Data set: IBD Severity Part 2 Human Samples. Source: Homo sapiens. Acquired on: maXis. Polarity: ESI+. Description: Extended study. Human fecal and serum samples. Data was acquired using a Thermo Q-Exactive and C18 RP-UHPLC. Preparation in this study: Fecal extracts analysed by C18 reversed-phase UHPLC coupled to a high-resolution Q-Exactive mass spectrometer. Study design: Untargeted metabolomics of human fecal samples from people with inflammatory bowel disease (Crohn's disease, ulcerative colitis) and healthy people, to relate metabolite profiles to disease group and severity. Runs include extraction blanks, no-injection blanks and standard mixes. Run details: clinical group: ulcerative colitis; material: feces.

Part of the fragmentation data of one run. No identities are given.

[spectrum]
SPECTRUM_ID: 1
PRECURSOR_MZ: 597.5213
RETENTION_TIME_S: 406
83.0858 (304)  97.1014 (455)  109.1009 (188)  111.1164 (345)  147.1174 (220)
151.1121 (178)  161.1324 (191)  165.1279 (168)  175.1470 (199)  179.1419 (238)
193.1590 (176)  245.2266 (891)  263.2380 (1000)  281.2488 (284)

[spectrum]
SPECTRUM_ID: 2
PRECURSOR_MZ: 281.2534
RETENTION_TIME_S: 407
67.0546 (362)  69.0705 (518)  79.0549 (442)  81.0702 (1000)  83.0862 (348)
91.0547 (464)  93.0696 (444)  95.0854 (979)  105.0700 (488)  107.0859 (434)
109.1013 (388)  119.0855 (581)  121.1005 (305)  133.1008 (385)

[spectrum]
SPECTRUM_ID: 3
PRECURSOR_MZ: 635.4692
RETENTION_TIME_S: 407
225.0795 (14)  243.0915 (41)  261.1021 (47)  319.1952 (36)  337.2057 (516)
338.2087 (100)  339.2066 (16)  355.2158 (1000)  356.2191 (212)  357.2223 (28)
373.2250 (90)  374.2315 (27)

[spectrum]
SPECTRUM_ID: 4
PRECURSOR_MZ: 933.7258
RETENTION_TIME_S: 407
337.2057 (79)  338.2104 (21)  343.2233 (72)  355.2165 (309)  356.2173 (48)
373.2266 (32)  635.4564 (1000)  636.4596 (406)  637.4606 (84)  638.4595 (19)
639.4500 (22)

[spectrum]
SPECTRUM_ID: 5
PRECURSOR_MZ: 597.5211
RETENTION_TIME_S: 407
83.0852 (337)  95.0859 (285)  97.1010 (452)  109.1007 (235)  111.1163 (421)
133.1008 (246)  163.1473 (264)  175.1485 (261)  179.1409 (250)  193.1596 (323)
207.1746 (278)  245.2281 (870)  263.2380 (1000)  281.2484 (487)

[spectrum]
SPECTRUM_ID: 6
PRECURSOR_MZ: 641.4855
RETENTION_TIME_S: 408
277.1765 (32)  338.2056 (29)  341.1993 (111)  343.2221 (1000)  344.2202 (110)
344.2510 (46)  356.2234 (36)  358.2137 (43)  359.2109 (107)  360.2120 (50)
465.3309 (45)  515.3808 (31)  521.2616 (32)  558.2736 (33)

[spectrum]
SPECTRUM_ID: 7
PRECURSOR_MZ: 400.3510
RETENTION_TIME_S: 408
85.0288 (1000)  95.0853 (52)  144.1009 (125)  223.0482 (40)  239.0430 (43)
317.1053 (48)  319.1967 (38)  320.1977 (42)  337.2083 (54)  341.2693 (60)
343.2231 (50)  381.0670 (90)

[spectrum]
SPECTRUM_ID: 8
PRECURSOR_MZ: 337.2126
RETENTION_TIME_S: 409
97.9669 (315)  99.9863 (112)  105.0023 (192)  110.9775 (129)  124.9948 (114)
146.9967 (211)  175.0263 (160)  243.0917 (354)  261.1019 (301)  319.1938 (1000)
320.1973 (160)

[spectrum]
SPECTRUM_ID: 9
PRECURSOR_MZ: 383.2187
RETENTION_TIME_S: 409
119.0149 (62)  225.0810 (114)  243.0901 (132)  261.1069 (162)  300.1765 (54)
319.1922 (324)  320.1958 (105)  337.2052 (1000)  338.2082 (139)  355.2162 (345)
356.2176 (53)

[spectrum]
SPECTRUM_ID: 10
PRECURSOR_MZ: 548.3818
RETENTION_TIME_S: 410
86.0958 (131)  104.1071 (348)  105.1091 (38)  109.0985 (39)  125.0019 (51)
184.0733 (1000)  185.0731 (93)  367.3202 (31)  457.1833 (36)  530.3582 (51)

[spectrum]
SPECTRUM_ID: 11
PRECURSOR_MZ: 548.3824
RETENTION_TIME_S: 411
86.0984 (88)  104.1069 (266)  124.9990 (47)  184.0725 (1000)  185.0685 (55)
261.1494 (69)  475.2086 (68)  530.3571 (43)

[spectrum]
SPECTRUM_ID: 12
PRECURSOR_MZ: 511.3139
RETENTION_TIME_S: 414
81.0711 (90)  86.0967 (125)  95.0841 (65)  98.9837 (152)  104.1085 (345)
105.1101 (133)  124.9989 (121)  135.1168 (163)  155.0111 (171)  173.0190 (62)
184.0721 (255)  265.2543 (62)  339.2899 (1000)  340.2918 (206)

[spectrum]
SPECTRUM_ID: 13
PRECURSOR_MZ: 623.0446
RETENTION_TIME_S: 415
291.9415 (55)  331.9529 (74)  351.9588 (71)  393.9716 (172)  413.9767 (111)
415.9723 (114)  455.9894 (129)  457.9833 (59)  475.9924 (207)  477.9874 (345)
540.0060 (1000)  541.0132 (107)  558.0154 (294)  559.0085 (54)

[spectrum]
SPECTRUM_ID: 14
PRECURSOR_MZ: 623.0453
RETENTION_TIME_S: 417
331.9537 (117)  351.9618 (90)  353.9542 (48)  354.9411 (47)  393.9704 (194)
413.9747 (134)  415.9681 (183)  455.9916 (216)  475.9951 (217)  477.9900 (391)
540.0076 (1000)  541.0106 (134)  558.0161 (433)  559.0232 (60)

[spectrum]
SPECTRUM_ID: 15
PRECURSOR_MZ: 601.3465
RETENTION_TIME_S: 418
98.9863 (27)  123.1173 (47)  155.0096 (156)  173.0243 (30)  261.0393 (49)
267.2658 (29)  313.1545 (84)  335.0745 (52)  341.3058 (1000)  342.3082 (202)

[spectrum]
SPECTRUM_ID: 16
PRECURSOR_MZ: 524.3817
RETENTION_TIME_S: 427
86.0966 (81)  104.1071 (332)  105.1107 (21)  125.0000 (79)  166.0628 (12)
184.0734 (1000)  185.0763 (57)  258.1098 (21)  341.3053 (41)  506.3611 (40)
507.3658 (17)

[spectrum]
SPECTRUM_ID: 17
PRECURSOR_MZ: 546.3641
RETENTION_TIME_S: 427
86.0957 (48)  104.1070 (458)  105.1102 (38)  136.9320 (17)  146.9819 (202)
184.0708 (22)  341.3058 (158)  342.3103 (52)  443.2476 (35)  444.2536 (21)
487.2792 (1000)  488.2835 (221)  489.2893 (35)  506.3602 (21)

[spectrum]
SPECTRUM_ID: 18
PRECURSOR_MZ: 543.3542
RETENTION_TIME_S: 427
104.1074 (531)  105.1097 (29)  106.1137 (15)  146.9789 (17)  341.3039 (25)
407.2085 (17)  487.2789 (1000)  488.2823 (208)  505.2962 (17)  506.3005 (23)
506.3548 (43)  513.8024 (47)  514.3080 (19)  541.3337 (18)

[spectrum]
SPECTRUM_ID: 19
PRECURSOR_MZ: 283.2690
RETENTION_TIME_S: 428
69.0695 (624)  79.0545 (613)  81.0701 (700)  83.0854 (749)  93.0699 (1000)
95.0855 (500)  97.0649 (645)  97.1016 (362)  107.0856 (883)  109.1012 (315)
111.0808 (268)  121.1016 (718)  135.1171 (695)  149.1336 (303)

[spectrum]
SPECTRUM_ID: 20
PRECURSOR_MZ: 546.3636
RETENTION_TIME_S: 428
86.0955 (54)  97.1029 (31)  104.1067 (367)  146.9827 (196)  184.0712 (69)
339.2220 (40)  341.3043 (198)  342.3020 (37)  443.2570 (41)  487.1913 (33)
487.2792 (1000)  488.2837 (412)  489.2875 (99)  544.3649 (29)

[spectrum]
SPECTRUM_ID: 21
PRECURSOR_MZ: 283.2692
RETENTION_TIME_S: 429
67.0542 (302)  69.0704 (882)  79.0546 (650)  81.0701 (789)  83.0860 (642)
91.0540 (290)  93.0701 (1000)  95.0857 (768)  97.0649 (480)  97.1011 (359)
107.0855 (796)  109.1015 (320)  121.1015 (545)  135.1164 (393)

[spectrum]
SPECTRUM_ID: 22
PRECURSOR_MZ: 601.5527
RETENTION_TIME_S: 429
135.1167 (158)  139.1117 (175)  149.1328 (153)  153.1274 (155)  163.1483 (156)
167.1433 (175)  181.1584 (126)  195.1747 (124)  247.2423 (626)  248.2464 (127)
265.2531 (1000)  266.2561 (224)  283.2632 (847)  284.2669 (203)

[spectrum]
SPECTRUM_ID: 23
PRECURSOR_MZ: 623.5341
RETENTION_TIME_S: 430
323.2559 (756)  324.2603 (165)  325.2631 (12)  341.2535 (12)  359.2640 (23)
393.9683 (16)  415.9745 (20)  455.9851 (14)  475.9969 (18)  477.9880 (41)
540.0043 (116)  541.0037 (13)  558.0147 (30)  622.0289 (1000)

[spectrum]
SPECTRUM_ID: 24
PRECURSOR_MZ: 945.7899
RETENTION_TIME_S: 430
323.2547 (18)  345.2381 (1000)  346.2409 (198)  347.2431 (20)  359.2400 (18)
376.2467 (13)  639.4851 (84)  640.4899 (194)  641.4927 (216)  642.4974 (60)
643.4763 (76)  644.4814 (32)  645.5001 (34)  646.5092 (13)

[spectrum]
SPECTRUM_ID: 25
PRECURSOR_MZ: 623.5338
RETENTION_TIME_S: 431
323.2559 (226)  324.2603 (57)  325.2362 (12)  393.9705 (18)  455.9909 (15)
475.9952 (14)  477.9916 (39)  540.0071 (84)  541.0118 (15)  558.0155 (23)
622.0290 (1000)

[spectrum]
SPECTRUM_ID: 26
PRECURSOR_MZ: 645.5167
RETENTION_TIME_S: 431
323.1464 (21)  323.2598 (22)  343.2075 (50)  345.2379 (1000)  346.2439 (281)
346.2723 (702)  347.2469 (44)  347.2773 (144)  357.2285 (44)  359.2321 (21)
361.2234 (47)  375.2428 (29)  379.2367 (47)  625.4937 (39)

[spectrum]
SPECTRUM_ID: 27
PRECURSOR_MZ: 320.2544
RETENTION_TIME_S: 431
81.0693 (533)  83.0834 (280)  121.1070 (476)  135.1162 (289)  139.1093 (444)
149.1340 (489)  167.1423 (289)  205.1955 (316)  213.0834 (258)  218.0888 (262)
265.2538 (476)  267.1616 (267)  285.1771 (284)  303.1869 (1000)

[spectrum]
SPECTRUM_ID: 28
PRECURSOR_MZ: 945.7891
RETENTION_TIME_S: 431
323.2537 (107)  324.2536 (29)  345.2375 (1000)  346.2422 (281)  347.2460 (39)
375.2435 (32)  639.4855 (269)  640.4926 (235)  641.4903 (248)  642.4893 (75)
643.4830 (120)  644.4775 (52)  645.5009 (71)  646.5015 (32)

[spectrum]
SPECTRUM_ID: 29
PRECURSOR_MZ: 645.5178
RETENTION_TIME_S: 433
123.0371 (30)  197.0780 (27)  339.2190 (31)  340.2235 (22)  343.2162 (79)
345.2382 (1000)  346.2396 (134)  346.2738 (113)  347.2791 (34)  360.2332 (34)
361.2260 (40)  375.2391 (41)  376.2467 (23)  379.2323 (37)

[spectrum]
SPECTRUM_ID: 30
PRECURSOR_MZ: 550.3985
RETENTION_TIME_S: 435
104.1069 (309)  105.1115 (105)  124.9988 (65)  184.0739 (1000)  185.0746 (78)
345.2425 (70)  400.2322 (62)  492.2940 (60)  533.3710 (63)

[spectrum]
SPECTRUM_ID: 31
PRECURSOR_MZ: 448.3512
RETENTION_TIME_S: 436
103.0552 (39)  107.0851 (43)  120.0804 (1000)  121.0838 (234)  131.0511 (88)
149.0635 (87)  166.0855 (641)  224.9391 (37)  428.2562 (43)

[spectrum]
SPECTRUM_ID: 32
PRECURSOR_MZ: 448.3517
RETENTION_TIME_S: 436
81.0692 (51)  120.0807 (1000)  121.0855 (150)  152.0801 (60)  166.0858 (458)

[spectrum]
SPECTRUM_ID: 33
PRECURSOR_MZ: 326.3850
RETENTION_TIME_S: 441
121.1023 (79)  184.2085 (65)  186.2215 (1000)  187.2232 (87)

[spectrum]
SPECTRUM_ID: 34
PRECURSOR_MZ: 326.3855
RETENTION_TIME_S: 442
140.9241 (68)  184.2076 (115)  186.2228 (1000)  187.2249 (154)

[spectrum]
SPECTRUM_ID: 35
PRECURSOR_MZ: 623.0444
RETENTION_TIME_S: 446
289.9448 (51)  331.9543 (60)  333.9500 (50)  351.9603 (117)  393.9697 (152)
413.9876 (100)  415.9711 (122)  455.9883 (192)  457.9854 (79)  475.9915 (215)
477.9874 (439)  540.0062 (1000)  541.0114 (98)  558.0167 (374)

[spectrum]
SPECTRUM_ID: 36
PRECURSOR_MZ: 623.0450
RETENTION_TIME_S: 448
165.0919 (85)  289.9431 (75)  292.9218 (52)  331.9552 (112)  393.9683 (145)
413.9785 (140)  415.9705 (101)  455.9877 (194)  457.9829 (86)  475.9945 (240)
477.9892 (383)  540.0068 (1000)  541.0052 (104)  558.0144 (345)

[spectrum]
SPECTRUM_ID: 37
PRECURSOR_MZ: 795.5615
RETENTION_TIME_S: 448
367.1258 (984)  489.1375 (922)  679.1583 (1000)  710.6729 (907)  791.4691 (891)

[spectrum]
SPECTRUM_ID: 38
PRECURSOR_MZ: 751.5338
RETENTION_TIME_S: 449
213.0506 (829)  346.8968 (1000)

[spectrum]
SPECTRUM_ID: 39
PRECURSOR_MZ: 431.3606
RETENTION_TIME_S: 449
135.0842 (55)  151.0757 (1000)  152.0781 (135)  158.9682 (90)  177.0912 (51)
191.1077 (79)  203.1044 (117)  274.1685 (70)  304.1256 (44)  311.3024 (56)
345.0946 (54)

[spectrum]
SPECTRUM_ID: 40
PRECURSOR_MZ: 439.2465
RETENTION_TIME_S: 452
86.9767 (49)  319.1918 (393)  320.1980 (81)  337.2049 (1000)  338.2102 (230)
339.2199 (62)  355.2186 (63)

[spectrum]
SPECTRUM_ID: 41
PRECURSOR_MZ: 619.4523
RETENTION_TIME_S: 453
331.9544 (112)  351.9625 (78)  393.9724 (260)  395.9703 (51)  413.9792 (136)
415.9708 (218)  455.9868 (148)  457.9826 (85)  475.9914 (191)  477.9869 (308)
478.9812 (60)  540.0043 (1000)  541.0099 (85)  558.0164 (220)

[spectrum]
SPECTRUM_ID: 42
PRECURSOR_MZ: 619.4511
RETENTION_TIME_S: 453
289.9423 (50)  331.9521 (126)  393.9707 (188)  395.9662 (92)  413.9778 (115)
415.9768 (236)  455.9868 (223)  457.9826 (58)  475.9971 (247)  477.9881 (454)
494.0031 (53)  540.0048 (1000)  541.0080 (89)  558.0192 (425)

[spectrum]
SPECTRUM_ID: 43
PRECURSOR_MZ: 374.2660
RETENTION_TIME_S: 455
95.0861 (302)  107.0853 (127)  131.0010 (615)  149.0126 (336)  167.0226 (178)
197.1190 (199)  206.1236 (273)  243.1445 (124)  263.2362 (176)  319.1937 (311)
320.1960 (145)  337.2039 (1000)  338.2127 (127)  355.2174 (188)

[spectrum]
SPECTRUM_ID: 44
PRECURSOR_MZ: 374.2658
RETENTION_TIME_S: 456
81.0707 (114)  95.0862 (147)  109.1019 (81)  121.1000 (84)  131.0013 (487)
149.0121 (349)  197.1198 (293)  206.1257 (179)  223.0489 (102)  243.1425 (149)
319.1957 (459)  337.2052 (1000)  338.2098 (249)  355.2198 (121)

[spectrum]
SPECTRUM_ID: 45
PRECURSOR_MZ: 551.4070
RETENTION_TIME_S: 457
197.1224 (49)  198.1219 (17)  206.1260 (96)  243.1435 (50)  263.2348 (14)
319.1939 (39)  337.2059 (70)  337.2734 (14)  374.2573 (1000)  374.7599 (520)
375.2607 (143)  376.2581 (24)  393.2340 (35)  394.7672 (18)

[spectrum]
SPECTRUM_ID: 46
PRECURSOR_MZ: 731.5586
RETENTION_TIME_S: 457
95.0865 (12)  197.1187 (13)  337.2052 (32)  341.1793 (15)  374.2574 (280)
374.7605 (130)  375.2573 (46)  375.7601 (15)  376.2580 (14)  377.2664 (1000)
378.2692 (229)  379.2747 (40)

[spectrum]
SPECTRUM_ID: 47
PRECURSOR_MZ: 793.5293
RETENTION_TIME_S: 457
80.9477 (175)  319.1976 (345)  323.1896 (67)  337.2059 (985)  338.2101 (138)
347.1999 (78)  355.2167 (161)  377.2690 (186)  393.2319 (1000)  394.2365 (244)
435.2359 (78)  437.1913 (96)  439.2386 (390)  440.2437 (193)

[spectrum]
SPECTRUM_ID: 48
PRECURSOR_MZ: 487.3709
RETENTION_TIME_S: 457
319.1950 (324)  337.2060 (1000)  338.2052 (338)  377.2610 (225)

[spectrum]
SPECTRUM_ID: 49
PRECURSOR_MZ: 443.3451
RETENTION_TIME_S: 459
338.2074 (636)  339.2186 (457)  377.2646 (1000)

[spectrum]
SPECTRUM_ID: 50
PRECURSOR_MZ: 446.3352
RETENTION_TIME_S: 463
119.0527 (125)  123.0422 (242)  123.0798 (82)  136.0760 (957)  137.0829 (104)
147.0421 (81)  165.0548 (577)  165.0911 (97)  182.0805 (250)  303.1854 (106)
335.1856 (141)  377.2681 (75)  443.3342 (1000)  444.3379 (256)

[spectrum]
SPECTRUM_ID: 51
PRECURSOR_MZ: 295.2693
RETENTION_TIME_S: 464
69.0700 (415)  79.0540 (343)  81.0705 (834)  91.0548 (395)  93.0689 (477)
95.0861 (1000)  97.1006 (188)  105.0705 (558)  107.0854 (219)  109.1021 (230)
119.0849 (281)  121.1044 (202)  133.1015 (451)  147.1168 (336)

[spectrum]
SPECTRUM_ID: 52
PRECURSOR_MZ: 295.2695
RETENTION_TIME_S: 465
67.0544 (421)  69.0705 (336)  79.0541 (326)  81.0698 (932)  83.0859 (271)
91.0543 (525)  93.0697 (417)  95.0859 (1000)  105.0699 (498)  107.0854 (443)
109.1012 (449)  119.0853 (431)  133.1004 (444)  147.1177 (269)

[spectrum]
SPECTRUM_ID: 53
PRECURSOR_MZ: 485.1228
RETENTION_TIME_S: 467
95.0859 (241)  181.0862 (239)  209.0809 (194)  237.1068 (232)  263.0473 (918)
319.1108 (725)  320.1209 (299)  335.2549 (225)  355.2176 (221)  375.1736 (1000)
387.1964 (202)  482.3109 (382)  482.3687 (266)  482.8086 (215)

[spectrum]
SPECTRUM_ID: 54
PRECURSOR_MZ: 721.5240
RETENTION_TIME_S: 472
386.1957 (706)  519.3265 (1000)  585.0503 (716)

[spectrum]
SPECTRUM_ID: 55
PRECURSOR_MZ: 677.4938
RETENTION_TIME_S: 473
367.1936 (1000)  522.2388 (755)

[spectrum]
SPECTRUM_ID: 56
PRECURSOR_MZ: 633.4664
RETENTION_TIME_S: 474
158.9640 (39)  199.0231 (115)  373.2150 (79)  455.3531 (141)  631.3860 (153)
633.4579 (1000)

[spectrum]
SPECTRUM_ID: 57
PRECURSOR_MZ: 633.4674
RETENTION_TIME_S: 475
199.0210 (310)  300.1953 (166)  312.3038 (140)  373.2063 (154)  455.3512 (1000)
631.3827 (536)

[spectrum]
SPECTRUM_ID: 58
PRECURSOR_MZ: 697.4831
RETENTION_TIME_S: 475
133.0865 (40)  278.1664 (39)  358.2549 (43)  367.1948 (1000)  368.1965 (155)
369.2002 (91)  373.2151 (195)  385.2027 (54)

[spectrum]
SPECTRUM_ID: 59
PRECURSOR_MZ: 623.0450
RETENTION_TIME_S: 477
125.9921 (53)  269.9373 (60)  331.9567 (82)  393.9700 (182)  413.9776 (109)
415.9740 (79)  455.9857 (165)  457.9804 (49)  475.9930 (139)  477.9912 (363)
478.9953 (47)  540.0049 (1000)  541.0091 (80)  558.0189 (270)

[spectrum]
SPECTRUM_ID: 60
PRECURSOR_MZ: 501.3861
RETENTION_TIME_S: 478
121.1053 (348)  147.1145 (241)  149.0162 (314)  225.0793 (234)  237.1173 (230)
265.1091 (218)  305.1508 (257)  321.2014 (310)  339.2213 (1000)  340.2281 (375)
344.1973 (310)  357.2218 (287)  363.2130 (295)

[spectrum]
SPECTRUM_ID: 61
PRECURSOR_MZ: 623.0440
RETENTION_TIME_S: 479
245.9357 (55)  331.9514 (94)  393.9679 (140)  413.9763 (99)  415.9776 (91)
455.9859 (159)  457.9836 (51)  475.9921 (137)  477.9901 (469)  478.9777 (68)
540.0063 (1000)  541.0032 (71)  558.0168 (304)

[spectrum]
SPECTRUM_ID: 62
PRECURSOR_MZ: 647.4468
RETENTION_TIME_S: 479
327.2156 (14)  343.1953 (1000)  344.1990 (247)  345.1966 (27)  347.1846 (14)
361.2047 (386)  362.2072 (115)  363.2159 (11)  631.3375 (10)

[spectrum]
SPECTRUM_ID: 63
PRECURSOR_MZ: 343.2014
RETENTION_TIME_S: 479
71.9519 (1000)  84.9624 (311)  91.0536 (244)  97.9654 (288)  111.9824 (408)
119.0117 (328)  137.0269 (257)  164.0409 (241)  183.0350 (314)  189.0435 (298)
201.0436 (391)  205.0607 (251)  223.0708 (237)  245.0822 (251)

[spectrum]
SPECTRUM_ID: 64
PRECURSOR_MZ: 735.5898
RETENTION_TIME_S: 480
197.0757 (30)  343.1962 (38)  344.2051 (15)  347.1957 (21)  349.2110 (116)
361.2030 (21)  376.2812 (30)  379.2837 (1000)  380.2856 (343)  381.2811 (24)
432.2545 (16)  669.4066 (31)  732.3820 (18)

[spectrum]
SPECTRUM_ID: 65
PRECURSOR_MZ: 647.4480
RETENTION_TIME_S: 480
343.1947 (1000)  343.2481 (15)  344.1968 (233)  345.1985 (34)  349.2087 (21)
361.2051 (388)  362.2118 (51)  363.2002 (10)  363.2259 (11)

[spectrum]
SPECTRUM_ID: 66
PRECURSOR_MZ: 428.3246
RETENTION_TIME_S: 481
81.0696 (83)  95.0833 (33)  103.0547 (25)  120.0807 (1000)  121.0847 (133)
131.0509 (25)  147.0121 (25)  149.0600 (50)  166.0858 (186)  167.0921 (27)
276.1989 (26)

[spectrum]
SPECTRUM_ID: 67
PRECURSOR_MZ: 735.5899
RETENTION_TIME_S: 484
376.2732 (126)  376.7744 (75)  377.2787 (22)  379.2822 (1000)  380.2860 (216)
381.2878 (37)

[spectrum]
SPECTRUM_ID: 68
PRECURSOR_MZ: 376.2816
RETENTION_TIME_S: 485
109.1003 (207)  112.0277 (374)  131.0013 (315)  149.0140 (140)  207.1315 (94)
223.0484 (240)  244.1510 (499)  321.2091 (405)  339.2205 (1000)  339.2898 (87)
340.2263 (231)  343.2128 (93)  357.2291 (625)  358.2381 (164)

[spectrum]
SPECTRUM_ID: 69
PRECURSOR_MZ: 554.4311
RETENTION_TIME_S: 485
83.0865 (28)  137.0593 (17)  207.1337 (18)  244.1500 (76)  339.2181 (46)
339.2913 (21)  340.2235 (21)  376.2735 (1000)  376.7758 (577)  377.2756 (180)
378.2628 (24)  395.2449 (38)  396.7851 (31)  413.2505 (16)

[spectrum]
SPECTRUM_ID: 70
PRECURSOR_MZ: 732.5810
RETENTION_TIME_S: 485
375.2239 (13)  376.2734 (154)  376.7758 (59)  377.2780 (20)  379.2822 (1000)
380.2845 (164)  381.2915 (14)  554.4169 (22)

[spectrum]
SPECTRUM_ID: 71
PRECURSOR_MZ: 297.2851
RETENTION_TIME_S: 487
69.0700 (707)  79.0542 (650)  81.0703 (688)  83.0855 (486)  91.0538 (288)
93.0700 (1000)  95.0862 (697)  97.0646 (425)  97.1014 (331)  107.0853 (764)
109.1007 (272)  121.1010 (536)  135.1170 (482)  149.1323 (302)

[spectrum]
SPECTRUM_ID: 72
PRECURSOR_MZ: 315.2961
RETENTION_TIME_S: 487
69.0709 (436)  79.0540 (563)  81.0696 (480)  83.0861 (505)  93.0701 (846)
95.0850 (793)  97.0652 (723)  97.1005 (390)  107.0853 (674)  109.1012 (328)
121.1015 (841)  135.1166 (1000)  149.1312 (456)  265.2505 (221)

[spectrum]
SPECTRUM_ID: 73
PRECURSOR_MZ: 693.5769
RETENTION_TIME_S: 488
265.2538 (17)  337.1674 (25)  337.2718 (1000)  338.2750 (197)  339.2748 (29)
355.2682 (72)  355.7723 (26)  356.2672 (19)  376.2737 (36)  376.7748 (42)
377.1553 (43)  379.2830 (493)  380.2847 (136)  381.2900 (42)

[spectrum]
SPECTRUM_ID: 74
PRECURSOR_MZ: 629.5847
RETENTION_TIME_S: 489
111.1170 (71)  121.1001 (91)  123.1149 (60)  135.1165 (137)  139.1108 (68)
149.1335 (126)  165.1645 (59)  177.1633 (62)  247.2424 (568)  248.2453 (114)
265.2524 (788)  266.2560 (154)  297.2790 (1000)  298.2826 (253)

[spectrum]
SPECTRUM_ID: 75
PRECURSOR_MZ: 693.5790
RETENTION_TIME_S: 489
154.9880 (39)  337.2718 (1000)  338.2759 (206)  355.2654 (44)  377.2721 (51)
378.2978 (41)  379.2821 (548)  380.2816 (176)  691.5234 (51)

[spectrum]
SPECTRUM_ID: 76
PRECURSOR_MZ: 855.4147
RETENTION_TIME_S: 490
181.0792 (385)  337.2729 (601)  445.3507 (284)  483.2202 (534)  767.3422 (1000)

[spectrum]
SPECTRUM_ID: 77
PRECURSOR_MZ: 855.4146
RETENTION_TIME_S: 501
167.0714 (127)  395.1693 (534)  397.1698 (173)  483.2181 (1000)  484.2215 (297)
767.3441 (345)  768.3403 (148)

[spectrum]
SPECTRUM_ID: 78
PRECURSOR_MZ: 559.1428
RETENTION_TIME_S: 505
225.0428 (637)  226.0469 (294)  283.0594 (335)  301.0615 (351)  302.0557 (440)
311.2929 (339)  355.0672 (278)  356.0707 (315)  357.0753 (1000)

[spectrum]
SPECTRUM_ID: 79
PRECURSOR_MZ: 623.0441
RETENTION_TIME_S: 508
289.9415 (89)  331.9555 (70)  351.9604 (81)  393.9725 (191)  395.9571 (49)
413.9783 (97)  415.9702 (92)  455.9853 (166)  457.9843 (43)  475.9965 (240)
477.9910 (299)  540.0068 (1000)  541.0090 (92)  558.0198 (278)

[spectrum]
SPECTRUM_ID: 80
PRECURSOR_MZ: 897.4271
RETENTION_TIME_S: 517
465.2013 (1000)  533.2896 (882)

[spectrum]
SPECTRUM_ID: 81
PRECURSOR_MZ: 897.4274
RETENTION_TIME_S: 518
197.0794 (590)  219.0631 (805)  267.1255 (504)  268.1240 (662)  397.1852 (410)
414.3036 (719)  438.1730 (820)  455.1825 (1000)  750.6075 (460)  809.3650 (676)
810.3578 (424)

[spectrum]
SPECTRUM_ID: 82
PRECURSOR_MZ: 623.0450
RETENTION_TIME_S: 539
289.9444 (71)  331.9594 (78)  351.9595 (59)  393.9716 (208)  395.9663 (52)
413.9796 (121)  415.9738 (90)  455.9889 (157)  457.9822 (49)  475.9919 (193)
477.9903 (365)  540.0047 (1000)  541.0097 (106)  558.0181 (352)

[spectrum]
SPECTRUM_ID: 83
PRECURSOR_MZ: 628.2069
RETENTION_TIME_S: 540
223.0638 (612)  224.0653 (143)  281.0490 (147)  285.0132 (282)  286.0123 (280)
287.0063 (133)  299.0633 (319)  355.0702 (1000)  356.0696 (266)  357.0653 (165)
359.0332 (256)  371.1002 (281)  429.0894 (240)  625.0406 (151)

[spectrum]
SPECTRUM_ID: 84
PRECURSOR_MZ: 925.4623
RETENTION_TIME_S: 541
197.0807 (1000)  483.2202 (902)  484.2271 (958)

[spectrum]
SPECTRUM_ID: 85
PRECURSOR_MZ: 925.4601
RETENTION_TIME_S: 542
197.0821 (838)  219.0639 (363)  267.1235 (948)  465.2087 (1000)  466.2165 (314)
483.2227 (926)  837.3810 (613)  838.4049 (315)

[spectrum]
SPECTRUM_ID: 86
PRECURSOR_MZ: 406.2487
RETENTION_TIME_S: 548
149.0297 (48)  162.0376 (93)  184.8917 (66)  338.8558 (50)  388.2321 (1000)
389.2333 (376)  390.2232 (93)

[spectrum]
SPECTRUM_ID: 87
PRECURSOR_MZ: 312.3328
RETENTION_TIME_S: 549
81.0684 (206)  83.0854 (328)  88.0762 (1000)  93.0689 (381)  95.0860 (230)
100.0785 (170)  102.0913 (664)  184.8886 (170)  228.2366 (164)

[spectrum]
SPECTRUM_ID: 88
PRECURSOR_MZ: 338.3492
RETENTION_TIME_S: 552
69.0705 (619)  81.0701 (530)  83.0854 (1000)  93.0699 (616)  95.0856 (582)
97.0651 (583)  97.1009 (823)  100.0758 (425)  107.0855 (596)  109.1007 (450)
111.0806 (417)  114.0917 (413)  121.1015 (546)  135.1168 (572)

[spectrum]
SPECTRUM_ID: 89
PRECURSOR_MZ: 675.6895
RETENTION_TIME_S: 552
97.1011 (66)  100.0793 (44)  125.1327 (52)  135.1163 (48)  142.1228 (52)
149.1328 (42)  226.2202 (43)  240.2308 (40)  303.3036 (124)  304.3125 (44)
321.3156 (255)  322.3194 (108)  338.3418 (1000)  339.3444 (270)

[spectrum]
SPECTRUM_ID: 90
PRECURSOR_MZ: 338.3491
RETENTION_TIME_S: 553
69.0703 (747)  81.0702 (513)  83.0856 (1000)  93.0702 (501)  95.0859 (550)
97.0652 (396)  97.1009 (571)  100.0756 (444)  107.0858 (458)  109.1012 (341)
111.0805 (359)  121.1012 (441)  135.1167 (465)  149.1322 (301)

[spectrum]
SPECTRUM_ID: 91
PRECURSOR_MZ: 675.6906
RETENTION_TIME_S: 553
83.0863 (34)  97.1016 (48)  111.1173 (42)  123.1171 (36)  135.1183 (35)
149.1320 (44)  156.1382 (31)  303.3057 (137)  304.3093 (39)  321.3162 (225)
322.3175 (62)  338.3418 (1000)  339.3455 (277)  340.3498 (31)
